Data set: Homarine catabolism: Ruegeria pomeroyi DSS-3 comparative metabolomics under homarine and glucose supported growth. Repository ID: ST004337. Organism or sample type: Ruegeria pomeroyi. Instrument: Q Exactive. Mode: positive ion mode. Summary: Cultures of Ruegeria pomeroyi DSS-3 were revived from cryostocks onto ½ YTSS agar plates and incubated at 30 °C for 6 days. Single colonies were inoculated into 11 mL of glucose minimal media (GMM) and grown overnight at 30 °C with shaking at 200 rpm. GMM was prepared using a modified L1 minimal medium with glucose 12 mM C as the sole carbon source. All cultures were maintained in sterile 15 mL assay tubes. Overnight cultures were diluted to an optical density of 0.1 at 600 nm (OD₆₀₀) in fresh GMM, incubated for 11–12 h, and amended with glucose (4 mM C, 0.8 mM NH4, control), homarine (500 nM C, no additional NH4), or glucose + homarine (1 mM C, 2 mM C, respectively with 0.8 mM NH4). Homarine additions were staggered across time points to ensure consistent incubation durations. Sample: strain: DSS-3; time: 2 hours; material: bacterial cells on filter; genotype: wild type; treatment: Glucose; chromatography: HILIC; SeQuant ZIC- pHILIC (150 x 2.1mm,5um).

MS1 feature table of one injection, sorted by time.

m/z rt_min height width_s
112.0872 8.70 1.9e5 3
110.0716 8.70 1.2e5 4
111.0920 8.70 1.2e5 4
142.0802 8.70 1.2e5 4
122.0715 8.70 1.0e5 4
126.1028 8.70 8.0e4 5
332.0862 8.70 6.4e4 10
112.0621 8.70 6.3e4 10
117.0660 8.70 6.3e4 4
127.0867 8.70 5.8e4 7
109.0764 8.70 5.1e4 7
222.1126 8.70 4.4e4 7
190.0126 8.70 3.6e4 13
235.0804 8.70 3.1e4 49
259.1210 8.70 3.1e4 11
154.0445 8.70 3.0e4 21
173.1284 8.70 3.0e4 15
272.1330 8.70 2.9e4 12
226.7804 8.70 2.9e4 8
198.1236 8.70 2.6e4 21
167.1631 8.70 2.5e4 27
183.1856 8.70 2.5e4 30
367.0937 8.70 2.4e4 20
680.4799 8.70 1.8e4 17
178.0580 8.70 1.6e4 15
218.0627 8.72 2.0e5 14
174.0387 8.72 1.3e5 15
96.0561 8.72 3.3e4 10
186.1126 8.72 1.8e4 11
188.1282 8.72 1.8e4 53
339.1218 8.72 1.7e4 40
199.0180 8.73 5.3e4 9
256.1656 8.73 4.8e4 29
112.0873 8.73 4.1e4 16
153.0539 8.73 3.4e4 17
128.1432 8.73 3.3e4 7
148.1120 8.73 2.5e4 35
81.1350 8.73 2.5e4 28
144.0807 8.73 1.8e4 10
113.0348 8.73 1.7e4 27
138.0913 8.75 8.9e4 35
82.9455 8.75 5.1e4 32
167.1543 8.75 3.3e4 24
176.0328 8.75 2.9e4 12
122.5474 8.75 2.4e4 9
351.9912 8.75 1.9e4 13
306.1031 8.75 1.9e4 9
309.1008 8.76 1.6e5 10
113.0326 8.76 1.1e5 13
156.0380 8.76 1.0e5 14
117.1138 8.76 7.9e4 21
216.1069 8.76 6.1e4 12
347.0566 8.76 4.2e4 9
178.0330 8.76 3.3e4 13
639.1761 8.76 3.2e4 6
392.2873 8.76 3.2e4 21
415.1914 8.76 2.6e4 12
259.1475 8.76 2.4e4 18
355.3681 8.76 2.4e4 11
200.1120 8.78 2.0e5 12
213.1071 8.78 6.7e4 13
328.0854 8.78 5.6e4 9
176.0390 8.78 5.5e4 14
256.2634 8.78 4.8e4 38
228.1432 8.78 3.7e4 13
109.1016 8.78 2.5e4 76
294.0325 8.78 2.4e4 14
349.9942 8.78 2.4e4 13
388.1237 8.78 2.3e4 14
210.0584 8.78 2.2e4 37
244.2636 8.78 2.0e4 32
255.1202 8.78 1.7e4 13
339.3452 8.79 1.1e5 92
153.0904 8.79 6.0e4 22
317.1108 8.79 5.4e4 18
280.1834 8.79 4.8e4 12
79.1254 8.79 4.4e4 22
170.1004 8.79 3.2e4 22
244.1909 8.79 2.2e4 19
226.7787 8.79 1.8e4 15
384.3585 8.79 1.6e4 8
196.0807 8.81 7.5e4 15
166.0863 8.81 3.5e4 21
140.0106 8.81 2.4e4 23
327.0902 8.81 2.4e4 24
167.1067 8.81 2.3e4 32
339.0927 8.81 2.2e4 5
135.0303 8.81 2.1e4 9
155.5571 8.81 1.9e4 8
278.2025 8.81 1.9e4 13
106.0753 8.81 1.7e4 8
125.1304 8.82 1.1e5 27
203.1026 8.82 9.1e4 26
128.0708 8.82 5.3e4 44
106.0524 8.82 3.6e4 6
96.9223 8.82 3.1e4 34
101.0350 8.82 2.8e4 14
198.1235 8.82 2.5e4 8
494.2146 8.82 2.4e4 10
98.0605 8.82 2.3e4 26
352.2592 8.82 2.0e4 8
226.0533 8.82 1.8e4 18
216.0954 8.82 1.7e4 30
256.2271 8.82 1.6e4 26
283.1264 8.84 2.0e5 21
305.1082 8.84 6.6e4 15
336.3260 8.84 4.0e4 24
187.1442 8.84 3.8e4 54
185.1284 8.84 2.0e4 26
138.0913 8.86 7.6e4 92
250.9878 8.86 6.7e4 27
226.1074 8.86 3.7e4 35
154.0863 8.86 3.2e4 63
299.1003 8.86 2.8e4 15
155.0872 8.86 2.5e4 6
340.3484 8.86 2.1e4 20
475.2973 8.86 2.0e4 28
400.2440 8.86 1.9e4 16
155.1066 8.86 1.8e4 14
141.0005 8.87 8.4e4 165
138.0550 8.87 2.1e4 17
316.2844 8.87 2.1e4 17
193.1588 8.87 2.0e4 25
754.2864 8.87 1.7e4 9
333.1039 8.89 1.9e4 10
120.0810 8.90 6.3e4 17
217.0886 8.90 2.1e4 9
124.0395 8.90 1.9e4 23
257.1501 8.90 1.7e4 15
131.1625 8.92 7.8e4 36
148.0969 8.92 7.1e4 24
198.1126 8.92 3.6e4 26
160.0968 8.92 2.4e4 58
84.0814 8.92 2.0e4 20
153.0771 8.92 2.0e4 26
97.0653 8.92 1.7e4 19
218.2116 8.92 1.7e4 26
244.1180 8.93 9.6e4 28
128.0708 8.93 5.4e4 23
213.0937 8.95 3.5e4 82
129.1024 8.95 3.2e4 13
148.0604 8.95 2.1e4 28
183.1016 8.95 1.9e4 21
148.0395 8.95 1.7e4 17
111.0808 8.97 2.1e4 64
188.1281 8.97 1.9e4 11
291.1185 8.97 1.8e4 8
391.9606 8.98 3.3e4 27
166.0724 9.00 4.9e4 16
275.1753 9.00 1.7e4 18
149.0598 9.03 1.7e4 26
128.1435 9.04 3.8e4 33
227.2006 9.04 1.6e4 20
60.0582 9.06 1.4e5 10
60.0673 9.06 2.5e4 36
256.2271 9.07 2.3e4 10
233.1121 9.07 2.1e4 37
206.1023 9.07 1.9e4 22
333.1690 9.09 1.7e4 7
106.0529 9.11 3.7e4 67
306.0736 9.11 2.3e4 15
313.9832 9.12 6.6e4 32
93.0219 9.12 5.7e4 16
67.0298 9.12 1.7e4 22
345.0026 9.14 2.6e4 56
138.9689 9.14 1.6e4 6
85.0766 9.15 4.3e4 4
152.0377 9.17 2.3e4 30
312.9869 9.17 1.9e4 18
224.1280 9.18 2.0e4 24
217.1072 9.20 2.5e4 15
164.1364 9.20 1.8e4 33
115.0505 9.22 5.0e4 30
165.1468 9.22 1.7e4 11
179.1623 9.25 2.5e4 15
60.0582 9.26 1.5e5 16
143.1543 9.26 3.6e4 48
198.0622 9.26 2.6e4 12
142.0802 9.28 2.1e4 19
169.0933 9.28 2.0e4 26
233.1121 9.29 1.7e4 6
277.1394 9.31 3.3e4 11
137.1074 9.31 2.0e4 39
124.0395 9.31 1.9e4 7
88.1126 9.32 2.2e5 27
115.0505 9.32 7.9e4 19
218.1022 9.32 5.6e4 17
735.9929 9.32 2.8e4 22
194.0481 9.32 2.8e4 14
141.0661 9.32 1.6e4 6
550.5621 9.34 1.7e4 7
786.1636 9.36 6.4e4 18
179.1260 9.36 2.2e4 30
288.2893 9.36 1.6e4 22
133.0609 9.37 1.4e5 30
121.1022 9.39 2.0e5 14
76.1035 9.39 6.4e4 14
75.0972 9.39 2.0e4 11
457.1119 9.40 3.8e4 22
198.1279 9.40 2.4e4 56
661.0609 9.40 2.3e4 6
507.0448 9.40 1.7e4 9
720.0185 9.42 9.5e4 60
91.0548 9.42 5.4e4 43
157.0972 9.42 3.5e4 18
817.0757 9.42 3.3e4 25
120.0960 9.42 2.7e4 12
285.1023 9.42 2.2e4 13
192.1748 9.42 1.9e4 47
122.5473 9.42 1.8e4 10
270.1481 9.43 6.5e4 47
95.0496 9.43 3.9e4 26
201.0919 9.43 2.5e4 13
152.0567 9.45 1.4e5 17
165.0546 9.45 9.9e4 20
168.0690 9.45 2.2e4 49
164.1363 9.45 1.8e4 8
658.0665 9.46 2.0e5 44
284.0988 9.46 1.8e5 17
136.0757 9.46 1.5e5 21
123.0442 9.46 5.9e4 21
527.5556 9.46 4.7e4 34
654.0723 9.46 4.4e4 24
226.7754 9.46 2.5e4 56
173.0558 9.46 2.3e4 24
367.5472 9.48 6.2e4 23
578.5611 9.48 5.5e4 12
314.5440 9.48 4.3e4 30
117.1138 9.48 2.3e4 7
537.1653 9.48 2.1e4 19
291.1185 9.49 7.2e4 13
551.5607 9.49 5.8e4 33
119.0493 9.49 3.9e4 14
606.5600 9.49 3.0e4 11
725.0481 9.49 2.8e4 14
875.5691 9.49 2.3e4 7
179.1259 9.49 1.6e4 9
873.0751 9.51 1.6e5 32
603.0659 9.51 1.3e5 38
365.5502 9.51 1.1e5 27
552.5596 9.51 8.5e4 29
472.5553 9.51 7.1e4 30
505.0479 9.51 7.1e4 40
289.0409 9.51 6.4e4 35
452.0450 9.51 4.6e4 37
740.5669 9.51 4.6e4 20
502.0513 9.51 3.8e4 20
601.0690 9.51 3.6e4 39
230.0469 9.51 2.7e4 37
104.0373 9.51 2.1e4 41
613.0517 9.51 2.0e4 8
196.0803 9.51 1.7e4 17
606.0617 9.53 2.1e5 34
609.0569 9.53 1.6e5 34
876.0709 9.53 1.6e5 24
471.5566 9.53 6.6e4 21
713.5660 9.53 6.5e4 20
449.0488 9.53 5.5e4 28
280.1042 9.53 3.7e4 15
368.5458 9.53 3.6e4 17
710.5698 9.53 3.0e4 25
193.1337 9.53 2.5e4 9
102.0343 9.53 2.2e4 23
151.0866 9.53 1.7e4 8
660.0639 9.54 2.1e5 40
662.0606 9.54 1.5e5 42
549.0647 9.54 1.0e5 31
337.0510 9.54 8.9e4 33
712.5677 9.54 6.5e4 34
71.0378 9.54 6.2e4 30
870.0792 9.54 6.0e4 25
711.5689 9.54 5.0e4 20
821.0697 9.54 4.3e4 35
659.0647 9.54 3.3e4 19
97.9918 9.54 1.9e4 4
417.5547 9.56 1.4e5 29
389.0562 9.56 1.3e5 35
871.0779 9.56 9.8e4 33
198.0106 9.56 8.3e4 72
473.5537 9.56 6.4e4 32
714.5651 9.56 5.9e4 25
581.5570 9.56 4.3e4 18
724.0124 9.56 3.6e4 50
738.5706 9.56 3.5e4 20
147.0440 9.56 2.9e4 22
737.5699 9.56 2.6e4 5
112.0760 9.56 2.2e4 24
446.5518 9.56 1.9e4 7
874.0736 9.57 2.1e5 31
604.0646 9.57 1.3e5 25
656.0694 9.57 1.2e5 33
366.5487 9.57 9.4e4 25
364.5517 9.57 7.9e4 35
421.5486 9.57 6.7e4 20
394.0485 9.57 5.7e4 18
93.0408 9.57 4.7e4 123
88.0642 9.57 4.4e4 25
550.5620 9.57 4.3e4 21
343.0056 9.57 3.4e4 26
872.5742 9.57 3.3e4 25
115.0869 9.57 3.3e4 18
309.5512 9.57 2.7e4 22
421.0494 9.57 2.0e4 6
103.0870 9.57 1.9e4 11
315.5425 9.57 1.9e4 7
142.0862 9.57 1.9e4 7
442.0595 9.59 2.1e5 46
205.1183 9.59 1.9e5 15
418.5532 9.59 1.7e5 32
419.5517 9.59 1.7e5 32
420.5503 9.59 1.5e5 26
723.0517 9.59 1.1e5 44
169.0721 9.59 7.8e4 15
363.5530 9.59 7.6e4 20
554.5567 9.59 6.5e4 36
722.0162 9.59 6.2e4 61
130.0500 9.59 4.3e4 21
526.5570 9.59 4.3e4 22
524.5601 9.59 4.0e4 30
869.0795 9.59 3.4e4 17
661.0615 9.59 2.6e4 7
115.1233 9.59 2.3e4 33
142.1227 9.59 2.3e4 47
793.5700 9.59 2.0e4 10
110.0604 9.59 1.7e4 14
181.0376 9.60 1.8e5 43
450.0478 9.60 1.7e5 44
495.0628 9.60 1.7e5 40
339.0483 9.60 1.6e5 36
718.0214 9.60 1.2e5 60
716.0246 9.60 1.1e5 54
311.5484 9.60 9.7e4 30
553.5582 9.60 9.2e4 23
500.0550 9.60 4.7e4 20
577.5629 9.60 4.0e4 12
739.5680 9.60 3.8e4 33
151.1311 9.60 2.4e4 48
523.5609 9.60 2.2e4 17
794.5665 9.60 1.8e4 11
447.0518 9.62 1.9e5 30
395.0473 9.62 1.6e5 39
416.5562 9.62 6.4e4 21
579.5599 9.62 5.2e4 31
390.0542 9.62 4.1e4 19
871.5780 9.62 3.2e4 15
605.5623 9.62 2.7e4 30
607.5594 9.62 2.5e4 11
506.0093 9.62 1.8e4 15
872.0766 9.63 1.5e5 31
341.0452 9.63 7.4e4 35
714.0284 9.63 6.4e4 47
474.5524 9.63 4.1e4 26
874.5712 9.63 3.2e4 26
716.5625 9.63 2.9e4 12
188.0918 9.63 2.1e4 12
336.3258 9.63 1.7e4 7
154.0444 9.63 1.7e4 15
470.5582 9.65 4.7e4 30
742.5637 9.65 2.8e4 16
602.0680 9.65 2.1e4 12
313.5454 9.67 6.7e4 32
580.5584 9.67 5.5e4 13
722.0507 9.67 3.2e4 40
100.0874 9.67 2.2e4 46
179.1624 9.67 2.2e4 4
791.5725 9.67 2.2e4 7
525.5586 9.68 5.5e4 20
475.5507 9.68 3.4e4 15
306.0484 9.68 3.0e4 9
733.9958 9.68 2.7e4 52
725.0483 9.68 2.4e4 6
249.1082 9.68 2.1e4 7
96.0813 9.68 2.0e4 83
121.0762 9.68 1.9e4 7
283.0498 9.70 1.8e5 38
875.0720 9.70 1.5e5 29
312.5469 9.70 1.1e5 30
310.5498 9.70 7.5e4 22
558.0511 9.70 6.2e4 22
73.0348 9.70 2.6e4 35
344.0412 9.71 8.5e4 40
664.0576 9.71 8.4e4 38
60.0673 9.71 3.0e4 21
879.0647 9.71 2.9e4 28
737.5703 9.71 2.4e4 5
537.1660 9.71 2.0e4 8
445.5534 9.71 1.9e4 5
88.0511 9.71 1.7e4 7
287.0438 9.73 1.9e5 40
232.0439 9.73 3.8e4 40
548.0658 9.73 3.8e4 26
183.0347 9.73 2.4e4 36
661.0611 9.73 2.1e4 7
720.0558 9.74 8.3e4 45
392.0513 9.74 7.6e4 30
397.0445 9.74 5.4e4 36
819.0723 9.74 5.3e4 30
102.1281 9.74 5.2e4 46
422.5472 9.74 4.1e4 16
823.0659 9.74 3.4e4 44
